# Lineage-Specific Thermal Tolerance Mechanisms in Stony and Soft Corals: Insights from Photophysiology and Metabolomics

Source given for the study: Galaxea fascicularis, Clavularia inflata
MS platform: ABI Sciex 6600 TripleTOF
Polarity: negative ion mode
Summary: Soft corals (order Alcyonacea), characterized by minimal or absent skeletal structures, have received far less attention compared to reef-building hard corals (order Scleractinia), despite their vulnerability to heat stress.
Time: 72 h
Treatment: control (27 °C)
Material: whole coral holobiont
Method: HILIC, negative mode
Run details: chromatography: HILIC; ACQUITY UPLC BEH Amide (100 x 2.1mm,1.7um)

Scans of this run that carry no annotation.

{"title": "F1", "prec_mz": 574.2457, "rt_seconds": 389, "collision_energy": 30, "msms": [[141.0137,6],[386.1572,14],[574.2405,100]]}

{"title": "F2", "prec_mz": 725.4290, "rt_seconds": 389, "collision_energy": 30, "msms": [[141.0220,1],[342.2528,1],[654.3728,5],[654.4067,6],[681.3870,4],[698.4180,18],[725.4273,100]]}

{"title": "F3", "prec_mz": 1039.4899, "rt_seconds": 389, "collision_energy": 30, "msms": [[1039.4944,100],[1039.6100,4]]}

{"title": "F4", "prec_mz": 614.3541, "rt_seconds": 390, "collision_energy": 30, "msms": [[141.0141,14],[596.2906,29],[596.3276,100],[614.3525,47]]}

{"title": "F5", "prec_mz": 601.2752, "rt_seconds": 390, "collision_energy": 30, "msms": [[141.0188,17],[265.1455,51],[340.1898,8],[477.9221,13],[511.3583,21],[583.2603,44],[583.2930,30],[601.2746,100]]}

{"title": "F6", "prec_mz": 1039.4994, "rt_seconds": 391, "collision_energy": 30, "msms": [[131.0496,1],[946.5315,1],[995.4922,2],[1008.4493,1],[1039.4929,100]]}

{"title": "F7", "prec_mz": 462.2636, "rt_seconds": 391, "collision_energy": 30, "msms": [[61.9884,100],[379.8904,11],[398.2462,4],[444.1714,4]]}

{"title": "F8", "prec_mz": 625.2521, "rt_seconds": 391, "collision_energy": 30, "msms": [[141.0175,1],[581.2041,4],[581.2305,15],[625.2545,100]]}

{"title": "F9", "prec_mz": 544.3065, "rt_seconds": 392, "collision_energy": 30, "msms": [[131.0497,5],[229.1241,9],[500.2798,9],[514.2965,23],[514.3192,34],[544.3074,100]]}

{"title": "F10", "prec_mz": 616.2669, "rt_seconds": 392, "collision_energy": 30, "msms": [[572.2198,14],[616.2706,100]]}

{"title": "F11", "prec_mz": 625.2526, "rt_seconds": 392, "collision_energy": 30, "msms": [[157.0524,2],[581.2183,10],[581.2375,14],[625.2553,100]]}

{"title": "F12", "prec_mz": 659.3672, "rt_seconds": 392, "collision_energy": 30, "msms": [[659.2988,100],[659.3564,88]]}

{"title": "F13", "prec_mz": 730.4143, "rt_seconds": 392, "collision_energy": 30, "msms": [[141.0097,2],[686.3950,6],[712.3439,19],[721.3334,4],[730.4222,100]]}

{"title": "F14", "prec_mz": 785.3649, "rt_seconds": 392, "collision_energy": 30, "msms": [[141.0114,1],[767.3469,26],[785.3728,100]]}

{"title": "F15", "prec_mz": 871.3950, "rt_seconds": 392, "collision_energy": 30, "msms": [[809.3348,9],[871.3902,100]]}

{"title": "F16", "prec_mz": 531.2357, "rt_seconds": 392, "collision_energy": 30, "msms": [[59.0183,13],[141.0201,44],[199.0759,40],[232.0905,26],[443.2050,95],[443.2596,24],[452.2076,12],[468.2164,12],[487.2458,25],[487.2969,100],[501.2595,51],[501.2909,51],[513.2504,13],[513.2822,90]]}

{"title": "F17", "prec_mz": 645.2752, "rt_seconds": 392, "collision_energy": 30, "msms": [[61.9865,2],[72.0079,3],[96.0107,5],[141.0197,6],[372.2003,6],[428.2197,7],[440.2144,7],[458.2151,2],[458.2246,17],[458.2365,9],[556.2304,7],[582.9732,10],[597.2649,8],[601.3409,5],[627.2816,54],[645.2839,100]]}

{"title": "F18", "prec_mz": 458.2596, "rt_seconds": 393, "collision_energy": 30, "msms": [[61.9904,15],[128.0354,45],[145.0652,22],[145.0987,85],[173.1051,8],[180.1064,17],[238.0804,48],[255.1132,20],[256.1273,100],[440.2448,19],[440.2621,52]]}

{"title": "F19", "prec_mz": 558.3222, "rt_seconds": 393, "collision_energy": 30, "msms": [[145.0576,3],[145.0974,5],[213.1308,5],[239.1513,4],[257.1592,6],[514.2822,57],[514.3028,82],[528.2884,7],[558.3195,100]]}

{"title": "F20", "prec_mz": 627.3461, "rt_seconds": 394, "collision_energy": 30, "msms": [[61.9893,30],[72.0117,10],[583.2327,70],[583.3022,56],[600.3265,100]]}

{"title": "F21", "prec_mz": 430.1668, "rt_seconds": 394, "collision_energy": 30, "msms": [[59.0157,9],[98.0295,11],[126.0236,14],[145.0957,7],[150.0219,7],[173.1036,16],[183.9793,11],[224.0662,17],[244.1117,13],[281.0778,5],[297.1512,5],[299.1022,12],[314.2148,20],[386.2130,16],[395.1929,28],[400.2350,100],[412.2411,25],[413.1338,40]]}

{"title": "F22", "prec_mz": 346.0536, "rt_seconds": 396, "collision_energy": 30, "msms": [[134.0453,60],[210.9994,100]]}

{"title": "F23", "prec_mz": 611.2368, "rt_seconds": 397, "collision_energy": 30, "msms": [[141.0122,2],[581.2482,2],[611.2431,100]]}

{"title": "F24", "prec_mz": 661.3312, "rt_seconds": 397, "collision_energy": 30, "msms": [[340.1911,44],[643.2606,100]]}

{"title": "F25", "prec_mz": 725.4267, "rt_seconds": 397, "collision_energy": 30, "msms": [[141.0122,1],[385.2495,1],[654.3752,2],[681.3963,8],[681.4231,2],[698.3986,10],[698.4387,6],[725.4297,100]]}

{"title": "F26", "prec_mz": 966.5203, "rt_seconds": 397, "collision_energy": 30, "msms": [[966.4411,19],[966.4803,10],[966.5305,100]]}

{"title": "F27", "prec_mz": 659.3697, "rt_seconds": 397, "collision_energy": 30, "msms": [[61.9887,1],[141.0164,1],[145.0602,1],[154.0151,1],[517.2050,2],[544.2454,2],[571.3035,1],[571.3154,2],[571.3265,3],[599.2402,4],[615.3411,30],[615.5187,2],[629.3792,1],[632.2587,1],[641.2816,3],[641.3138,5],[659.3713,100]]}

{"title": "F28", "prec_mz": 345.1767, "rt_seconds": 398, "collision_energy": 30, "msms": [[169.0652,100]]}

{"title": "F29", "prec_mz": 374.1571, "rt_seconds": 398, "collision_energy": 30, "msms": [[197.1284,16],[207.0404,100],[241.1172,90],[241.1282,36]]}

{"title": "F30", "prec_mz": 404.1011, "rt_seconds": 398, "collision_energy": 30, "msms": [[61.9876,100]]}
